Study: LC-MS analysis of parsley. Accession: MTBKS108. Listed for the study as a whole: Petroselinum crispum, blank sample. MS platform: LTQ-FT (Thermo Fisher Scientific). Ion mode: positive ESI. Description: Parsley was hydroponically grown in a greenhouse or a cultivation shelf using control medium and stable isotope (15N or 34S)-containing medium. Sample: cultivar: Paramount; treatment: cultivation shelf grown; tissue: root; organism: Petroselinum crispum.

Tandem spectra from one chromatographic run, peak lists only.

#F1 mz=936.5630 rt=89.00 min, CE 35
dominant (above 30% of base peak) | 918.1027, 919.5007
intermediate (10-30%) | 373.2341, 403.2079, 445.3254, 706.4138, 815.5015
minor (below 10%) | 400.9337, 417.3451, 419.0520, 441.0356, 446.2416, 472.4438, 593.7300, 629.4633, 635.2554, 636.1706, 646.8355, 787.4385, 822.4689, 831.8951, 861.4835

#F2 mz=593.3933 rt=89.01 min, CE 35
dominant (above 30% of base peak) | 351.2471
intermediate (10-30%) | 575.5304
minor (below 10%) | 221.1561, 222.1050, 292.3428, 334.3126, 346.1340, 363.3331, 405.1921, 533.6290, 547.3480, 549.3619, 574.5059, 576.3919

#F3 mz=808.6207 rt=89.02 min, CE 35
dominant (above 30% of base peak) | 496.4650
intermediate (10-30%) | 419.3513, 790.3711
minor (below 10%) | 478.3634, 497.1458, 499.2167, 612.5176, 643.4404, 661.2432, 715.5939, 772.3973

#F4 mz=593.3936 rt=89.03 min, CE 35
dominant (above 30% of base peak) | 351.2873
intermediate (10-30%) | 575.5313
minor (below 10%) | 205.1897, 222.0475, 333.3992, 334.2360, 346.2285, 363.3869, 405.4973, 464.5267, 533.5010, 534.7167, 547.2623, 549.3893, 574.8756, 576.3352

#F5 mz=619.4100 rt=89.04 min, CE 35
dominant (above 30% of base peak) | 425.3353
intermediate (10-30%) | 426.3134
minor (below 10%) | 409.3111, 601.4247, 602.5080

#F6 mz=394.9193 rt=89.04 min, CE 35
dominant (above 30% of base peak) | 348.3460, 376.3251, 377.3913
intermediate (10-30%) | 307.0755, 336.3748, 337.2526, 349.3931, 350.2815, 351.1186
minor (below 10%) | 191.1558, 207.2238, 223.0560, 226.1908, 240.1748, 301.9886, 306.2336, 319.1876, 334.3716, 335.2687, 362.2766, 367.3110, 385.4581

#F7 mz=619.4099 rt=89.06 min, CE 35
dominant (above 30% of base peak) | 425.3065, 426.4293
minor (below 10%) | 601.5327, 602.5509

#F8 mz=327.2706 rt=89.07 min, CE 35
dominant (above 30% of base peak) | 309.2536, 310.2697
minor (below 10%) | 97.1053, 111.1235, 122.9998, 129.0206, 130.9639, 140.9416, 143.0547, 185.0272, 213.2227, 214.1526, 227.0630, 228.2283, 249.1772, 250.2962, 268.2367, 281.2905, 282.2797, 285.2314, 286.3244, 291.2924

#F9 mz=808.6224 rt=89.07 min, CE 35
dominant (above 30% of base peak) | 496.4519
intermediate (10-30%) | 419.3278, 497.4845
minor (below 10%) | 313.3857, 420.4039, 478.5614, 791.4899

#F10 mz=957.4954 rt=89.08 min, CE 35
dominant (above 30% of base peak) | 405.0280, 419.3732, 495.4519, 502.3903, 584.4825, 623.5252, 625.6104, 631.9882, 649.7215, 655.6264, 681.6791, 694.6228, 748.4016, 810.5880, 834.3389, 836.0036, 869.4153, 899.4728, 910.5237, 914.2250, 938.7169, 939.8609

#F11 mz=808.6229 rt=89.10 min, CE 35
dominant (above 30% of base peak) | 496.4645, 497.5071
intermediate (10-30%) | 419.4219
minor (below 10%) | 313.3915, 420.4904, 791.3211, 792.0076

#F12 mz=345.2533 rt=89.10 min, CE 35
dominant (above 30% of base peak) | 244.1537, 246.2349, 286.2633, 327.3357, 328.3045
intermediate (10-30%) | 148.0781, 160.1044, 162.1270, 174.1328, 188.0624, 193.0657, 205.0938, 206.0955, 207.1060, 232.1516, 245.1360, 260.2460, 274.2653, 300.2498, 309.1966
minor (below 10%) | 204.1898, 285.2478

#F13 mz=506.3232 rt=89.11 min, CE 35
dominant (above 30% of base peak) | 365.4106, 488.4745, 489.4100
minor (below 10%) | 291.2112, 292.3625, 333.6915, 347.3144, 377.2360, 379.2259, 417.3415, 419.3358, 433.2882, 446.4167, 447.4408, 449.5041, 461.5598, 471.4284, 474.9624, 479.1955, 490.2574, 490.9577, 498.0692

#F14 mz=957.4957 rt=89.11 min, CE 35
dominant (above 30% of base peak) | 347.1028, 361.3345, 394.3061, 419.2538, 549.1301, 627.4092, 692.3831, 735.1953, 783.5596, 809.4937, 847.2017, 881.6721, 882.6104, 911.3638, 921.9919, 938.5740, 939.6135
intermediate (10-30%) | 658.7838, 788.4990, 843.0220, 893.6572, 908.2922

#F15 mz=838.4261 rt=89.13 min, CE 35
dominant (above 30% of base peak) | 531.5230, 677.4858, 709.4281
intermediate (10-30%) | 691.4478, 763.5399, 820.5772
minor (below 10%) | 489.4832, 496.7734, 497.5588, 499.5417, 508.8056, 606.5718, 659.5865, 665.3453, 692.5958, 695.0911, 776.6913, 777.4021, 794.8079, 805.6462, 806.5784, 819.4568

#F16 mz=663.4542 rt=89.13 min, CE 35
dominant (above 30% of base peak) | 551.3568, 607.4678
intermediate (10-30%) | 645.3412
minor (below 10%) | 403.2281, 413.3840, 450.2288, 491.4160, 495.3389, 534.4017, 545.6046, 561.4395, 603.6143, 605.4146, 631.5895

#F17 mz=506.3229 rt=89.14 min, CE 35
dominant (above 30% of base peak) | 365.3606, 488.3851, 489.3641
intermediate (10-30%) | 447.3891
minor (below 10%) | 335.2420, 351.2491, 379.1330, 381.0523, 391.4578, 407.4075, 409.4955, 419.4972, 439.2637, 445.3689, 449.4050, 459.4500, 461.3424, 463.3182, 471.4558, 475.7201, 490.2820, 498.5017

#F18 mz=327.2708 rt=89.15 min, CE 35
dominant (above 30% of base peak) | 309.3829, 310.2648
minor (below 10%) | 97.0762, 111.0379, 129.0309, 131.0229, 141.0313, 143.0096, 155.1164, 169.1847, 199.0377, 213.1049, 214.1056, 227.0121, 228.0942, 249.0517, 250.2119, 281.1772, 282.2426, 291.2509, 292.2709, 300.2693

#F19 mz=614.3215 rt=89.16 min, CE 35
dominant (above 30% of base peak) | 595.3051, 596.4005, 598.4908
intermediate (10-30%) | 295.2271, 323.2596, 341.2833, 351.1915, 381.2587, 427.9123, 441.3276, 442.1552, 465.3343, 483.2513, 485.4133, 553.5574, 555.3356, 569.7915, 571.9612, 582.4786, 584.5753, 586.5482, 597.4690

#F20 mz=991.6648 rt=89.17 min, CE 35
dominant (above 30% of base peak) | 478.4584, 496.4069
minor (below 10%) | 510.2147, 547.0551, 599.4866, 973.8496

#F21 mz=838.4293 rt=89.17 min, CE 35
dominant (above 30% of base peak) | 677.6407, 691.4593, 709.4245
intermediate (10-30%) | 531.5428, 763.5556, 820.6977
minor (below 10%) | 333.2932, 457.2570, 489.4554, 499.7805, 565.4711, 606.3460, 642.6967, 661.2777, 692.4710, 710.0491, 741.8106, 777.6015, 778.4532, 793.6517, 806.6496, 819.8093

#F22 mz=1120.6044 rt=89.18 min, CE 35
dominant (above 30% of base peak) | 483.0874, 573.6348, 668.0611, 684.5207, 735.3679, 877.4719, 1017.6326, 1076.4078
intermediate (10-30%) | 442.0898, 493.0443, 602.1882, 690.6935, 862.9912, 890.1161, 891.7041, 991.2695, 992.0065, 1035.7356, 1048.8472, 1059.4136, 1073.9742, 1102.0045

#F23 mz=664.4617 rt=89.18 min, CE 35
dominant (above 30% of base peak) | 607.4261, 608.3189, 647.3770
intermediate (10-30%) | 277.2076, 551.3681, 552.4288, 646.5563
minor (below 10%) | 303.3271, 309.2417, 321.2105, 336.7848, 491.3853, 492.4175, 534.5759, 535.4290, 545.5854, 559.5195, 597.5320, 603.3426, 620.7176, 629.2208, 645.4996

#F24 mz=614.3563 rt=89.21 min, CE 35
dominant (above 30% of base peak) | 595.4990, 596.4411, 598.3732
intermediate (10-30%) | 327.3158, 364.9510, 441.4002, 483.3663, 487.4308, 553.6000, 555.2383, 563.3671, 567.4906, 568.8353, 572.6490, 578.6126, 580.7852, 583.4929, 590.9705, 605.0329
minor (below 10%) | 444.7793, 485.2508, 551.4888

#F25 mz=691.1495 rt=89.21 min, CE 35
dominant (above 30% of base peak) | 549.4415, 654.4305, 672.4727, 673.5688
intermediate (10-30%) | 363.1799, 378.9847, 416.4877, 545.8697, 551.8509, 559.4476, 561.2369, 587.1569, 629.5052, 631.4772, 633.5043, 640.8729, 646.5642, 655.5917, 658.0854, 674.6227
minor (below 10%) | 493.4181, 521.4894

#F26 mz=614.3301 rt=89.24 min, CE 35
dominant (above 30% of base peak) | 539.5437, 554.5016, 595.4700, 596.2762, 597.2690
intermediate (10-30%) | 307.2088, 349.1958, 353.2610, 371.3018, 419.4105, 486.6714, 514.5702, 516.5071, 525.7089, 553.5194, 562.9092, 567.7851, 578.3764, 579.5212, 581.5126, 584.4845, 585.6786

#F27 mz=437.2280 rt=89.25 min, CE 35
dominant (above 30% of base peak) | 211.0070, 326.1191, 375.2763, 376.2370, 392.3031, 419.3213, 420.1575
intermediate (10-30%) | 193.2059, 209.0233, 227.0405, 229.1313, 267.0934, 268.1757, 323.2392, 349.3437, 351.2681, 377.2279, 379.3700, 391.2846, 393.1669, 405.3681, 409.1098

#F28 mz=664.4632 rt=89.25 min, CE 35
dominant (above 30% of base peak) | 551.4260, 607.2996, 608.3809, 647.4995
intermediate (10-30%) | 277.3233, 552.4704, 646.6017
minor (below 10%) | 233.1704, 309.0380, 321.0242, 323.2743, 353.0586, 383.2603, 471.3624, 491.9050, 495.4797, 496.1707, 535.2568, 558.2460, 559.4340, 603.3421, 645.6065

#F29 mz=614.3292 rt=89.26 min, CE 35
dominant (above 30% of base peak) | 595.4873, 596.5804
intermediate (10-30%) | 481.3232, 516.9958, 550.2249, 555.6509, 567.9418, 569.4487, 570.6233, 577.3862, 582.3866, 597.6278
minor (below 10%) | 227.1507, 317.1559, 324.0146, 337.1210, 435.1903, 441.3452, 479.0250, 515.3488, 563.5931, 604.9705

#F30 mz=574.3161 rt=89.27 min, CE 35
dominant (above 30% of base peak) | 262.0447, 556.4216
intermediate (10-30%) | 184.8499
minor (below 10%) | 166.7990, 182.1451, 202.8942, 244.1568, 313.3732, 478.4536, 523.4709, 541.2208, 543.4697, 555.3366, 557.4731

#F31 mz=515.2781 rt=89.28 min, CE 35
dominant (above 30% of base peak) | 401.2227, 403.3577, 415.2070, 416.3283, 417.3195, 433.3112, 485.9780, 487.2836, 497.4750
intermediate (10-30%) | 269.1783, 303.2937, 313.2797, 325.1245, 363.1668, 371.1970, 373.4364, 431.3931, 432.2756, 478.3876, 496.4509, 500.0787
minor (below 10%) | 390.1984

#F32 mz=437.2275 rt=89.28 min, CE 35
dominant (above 30% of base peak) | 211.0081, 326.0016, 376.3239, 392.2811, 419.2812, 420.1879
intermediate (10-30%) | 154.8738, 193.0916, 227.0649, 229.1248, 323.0954, 351.2197, 357.3168, 375.2969, 401.2889, 408.9505, 418.3216
minor (below 10%) | 165.9915, 337.2658, 379.1884, 391.2432, 393.2913

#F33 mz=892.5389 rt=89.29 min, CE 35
dominant (above 30% of base peak) | 875.3895
intermediate (10-30%) | 373.2347, 771.2621, 873.2618
minor (below 10%) | 311.2007, 313.1259, 417.3530, 419.1528, 424.9129, 441.4564, 445.5093, 521.5143, 533.2269, 579.6149, 580.5401, 626.0631, 756.6211, 763.4999, 777.6262, 847.4751, 856.6279, 873.9959

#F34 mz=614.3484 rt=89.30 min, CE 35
dominant (above 30% of base peak) | 538.0399, 539.3708, 595.4016, 596.6141, 597.6129
intermediate (10-30%) | 323.0848, 369.3359, 402.1588, 409.2916, 483.4495, 506.7747, 547.0046, 551.6277, 555.5190, 557.9545, 560.7646, 564.8918, 567.2896, 569.5616, 571.8281, 573.3625, 577.4005

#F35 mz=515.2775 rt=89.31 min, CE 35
dominant (above 30% of base peak) | 403.2305, 416.2753, 433.3380, 485.9839
intermediate (10-30%) | 317.2434, 343.1685, 375.2017, 385.3948, 389.1716, 401.4073, 415.2445, 417.3679, 431.3532, 432.6801, 478.4661, 497.4340
minor (below 10%) | 289.1261, 307.1908, 370.3660, 405.4041, 476.9640, 485.3768

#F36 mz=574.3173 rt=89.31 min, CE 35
dominant (above 30% of base peak) | 262.0692, 556.4189
minor (below 10%) | 182.1478, 185.0230, 202.8763, 244.1308, 313.2938, 478.4901, 523.6311, 541.4294, 543.5064, 546.4953, 555.4003

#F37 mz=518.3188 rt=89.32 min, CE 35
dominant (above 30% of base peak) | 459.3525
minor (below 10%) | 418.3731, 419.2255, 473.6804, 487.2990, 499.1559, 500.2842

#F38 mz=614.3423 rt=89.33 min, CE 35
dominant (above 30% of base peak) | 468.1012, 595.5456, 596.5500
intermediate (10-30%) | 325.2488, 377.2795, 407.1424, 411.3575, 413.6965, 436.3307, 441.2034, 453.4860, 463.4629, 465.4053, 499.5247, 526.7014, 541.3914, 554.1227, 567.7585, 569.0064, 569.6236, 585.4392, 604.6127

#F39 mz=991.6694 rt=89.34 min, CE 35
dominant (above 30% of base peak) | 478.3983, 479.3980, 496.3661, 497.4283
intermediate (10-30%) | 498.4894, 600.5308
minor (below 10%) | 419.3989, 480.6569, 510.4893, 511.3860, 599.4510, 975.5673

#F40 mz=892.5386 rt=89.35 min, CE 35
dominant (above 30% of base peak) | 875.5310
intermediate (10-30%) | 373.3023, 771.3214, 874.6267
minor (below 10%) | 265.2276, 311.0802, 357.1730, 441.3558, 445.2939, 461.2750, 529.3218, 551.4838, 611.1798, 626.4225, 699.5242, 735.1489, 758.4620, 769.4318, 831.3696, 847.8006, 848.7629, 873.5188

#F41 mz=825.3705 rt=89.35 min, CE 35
dominant (above 30% of base peak) | 271.1992, 512.5627, 693.3480
intermediate (10-30%) | 806.5541
minor (below 10%) | 313.2122, 355.3105, 369.2987, 494.3273, 511.8829, 513.6269, 566.4802, 598.5629, 657.4500, 675.4422, 679.0255, 695.6415, 702.7162, 749.6907, 796.0823, 802.3015, 807.4447, 808.0475

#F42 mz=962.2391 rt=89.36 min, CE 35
dominant (above 30% of base peak) | 539.5139, 635.8838, 639.4071, 648.1553, 663.7556, 684.6740, 705.1136, 715.6328, 743.9599, 785.4682, 802.8640, 829.8242, 846.9916, 897.4458, 905.4564, 931.0820, 943.7373, 944.7172
intermediate (10-30%) | 270.9935, 399.2476, 550.9868, 649.3116

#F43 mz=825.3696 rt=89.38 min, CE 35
dominant (above 30% of base peak) | 271.1577, 512.5453, 693.3808
intermediate (10-30%) | 806.5412, 807.6694
minor (below 10%) | 313.2860, 337.3989, 429.5114, 478.5382, 494.3627, 495.4435, 510.3838, 513.5913, 549.2612, 566.3350, 581.1647, 675.3644, 678.0715, 696.4389, 713.8200, 749.2452, 771.4291

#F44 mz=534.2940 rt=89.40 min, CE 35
dominant (above 30% of base peak) | 475.4055, 516.5244
intermediate (10-30%) | 281.9819, 402.2972, 405.4862, 433.4435, 471.4199, 474.5615, 476.5505, 487.5901, 488.3998, 491.5214, 502.0817, 503.4553
minor (below 10%) | 333.2292, 432.2128, 444.4378, 447.3810, 450.3759, 451.2927, 478.2997, 497.7322

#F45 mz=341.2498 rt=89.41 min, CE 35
dominant (above 30% of base peak) | 323.2733
minor (below 10%) | 173.0264, 247.2662, 299.2997, 305.2872

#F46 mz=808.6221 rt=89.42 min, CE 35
dominant (above 30% of base peak) | 496.4898, 497.4542
intermediate (10-30%) | 420.5126, 498.5316
minor (below 10%) | 313.2694, 314.3663, 419.3655, 421.4164, 479.5275, 568.3453, 791.8631, 792.6976

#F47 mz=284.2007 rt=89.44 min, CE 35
dominant (above 30% of base peak) | 156.0287, 157.0337, 256.1850
intermediate (10-30%) | 129.9993, 158.1046, 186.0716, 200.1615, 266.2034
minor (below 10%) | 122.1067, 144.1451, 160.0072, 168.0946, 170.0628, 172.0889, 184.1180, 185.0768, 199.0905, 214.1411, 248.2427, 249.2442, 254.2626, 267.1951

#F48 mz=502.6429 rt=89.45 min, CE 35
dominant (above 30% of base peak) | 471.1530, 474.8930, 484.4542, 485.4211
intermediate (10-30%) | 289.9680, 310.1818, 321.3270, 322.2261, 357.3507, 372.1068, 373.3850, 377.2495, 400.1960, 413.4790, 426.4420, 439.3576, 456.8719, 459.7257, 460.9084, 470.2558, 479.3705, 488.0194

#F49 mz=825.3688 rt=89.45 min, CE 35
dominant (above 30% of base peak) | 271.0635, 693.3721
intermediate (10-30%) | 272.1567, 694.4680
minor (below 10%) | 313.1977, 403.2131, 495.5356, 501.4972, 512.4254, 513.5598, 619.3428, 675.2592, 679.5693, 780.2056, 807.5413, 808.3150

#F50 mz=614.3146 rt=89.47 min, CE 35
dominant (above 30% of base peak) | 567.5991, 595.4827, 596.5258
intermediate (10-30%) | 293.3487, 295.2006, 365.4412, 369.3792, 371.4357, 440.2919, 441.4423, 458.8311, 509.2446, 534.6330, 539.5008, 547.2628, 553.8234, 555.5545, 560.3397, 563.5563, 565.3405, 597.5500, 598.4601

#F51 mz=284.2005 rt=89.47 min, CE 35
dominant (above 30% of base peak) | 157.0512, 256.2099
intermediate (10-30%) | 129.9335, 155.9983, 186.0948, 199.1736, 200.2186, 266.2057
minor (below 10%) | 158.1068, 168.1039, 170.1300, 171.1247, 172.0839, 184.1804, 185.0273, 198.1185, 214.1422, 242.2007, 248.2289, 249.1323, 254.1906, 267.2540

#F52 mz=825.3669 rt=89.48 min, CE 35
dominant (above 30% of base peak) | 271.0664, 693.3702
intermediate (10-30%) | 272.1272, 694.4304
minor (below 10%) | 313.1575, 403.0615, 512.4262, 513.6242, 569.1218, 675.2797, 676.4485, 679.5997, 807.4576, 808.6149

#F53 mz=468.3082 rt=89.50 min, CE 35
dominant (above 30% of base peak) | 327.3385, 450.1533
minor (below 10%) | 210.8535, 256.9559, 270.0566, 279.3070, 295.1295, 296.1808, 379.3105, 399.3355, 407.3089, 408.3817, 409.3658, 420.2351, 422.3181, 426.0843, 437.0146, 440.3850, 447.1288, 451.3872

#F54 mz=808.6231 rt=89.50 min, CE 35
dominant (above 30% of base peak) | 496.4474, 497.4746
intermediate (10-30%) | 419.3676, 420.4341, 498.5295
minor (below 10%) | 421.3892, 478.4395, 568.3586, 792.3873

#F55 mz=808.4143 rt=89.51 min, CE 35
dominant (above 30% of base peak) | 496.4326
intermediate (10-30%) | 313.3915, 419.4069
minor (below 10%) | 566.5311, 790.5649

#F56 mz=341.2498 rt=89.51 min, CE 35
dominant (above 30% of base peak) | 323.2424
minor (below 10%) | 173.0770, 245.1455, 247.1889, 305.2795

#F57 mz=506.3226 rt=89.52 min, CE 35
dominant (above 30% of base peak) | 365.3005, 448.1542, 487.8278, 488.5294
intermediate (10-30%) | 236.2222, 277.3268, 335.2050, 354.2543, 402.2226, 422.4004, 444.4410, 447.1574, 463.5305, 464.6787, 471.9061, 489.2929, 497.1585
minor (below 10%) | 211.1916, 318.2833, 329.1229, 407.9757, 412.3701

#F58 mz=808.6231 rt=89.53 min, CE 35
dominant (above 30% of base peak) | 496.5178
intermediate (10-30%) | 419.3350
minor (below 10%) | 313.3673, 388.2684, 478.4866, 566.4421, 790.2405

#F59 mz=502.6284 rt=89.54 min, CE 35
dominant (above 30% of base peak) | 165.2103, 443.1535, 484.4468, 485.4185
intermediate (10-30%) | 247.9283, 306.7528, 315.2620, 339.6734, 373.4608, 384.3169, 399.1189, 412.2654, 427.7505, 443.8398, 456.0257, 457.1594, 467.2928, 472.1860, 475.5182, 482.1502, 487.3290, 493.1865

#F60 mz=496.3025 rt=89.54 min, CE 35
dominant (above 30% of base peak) | 184.1057, 478.4286
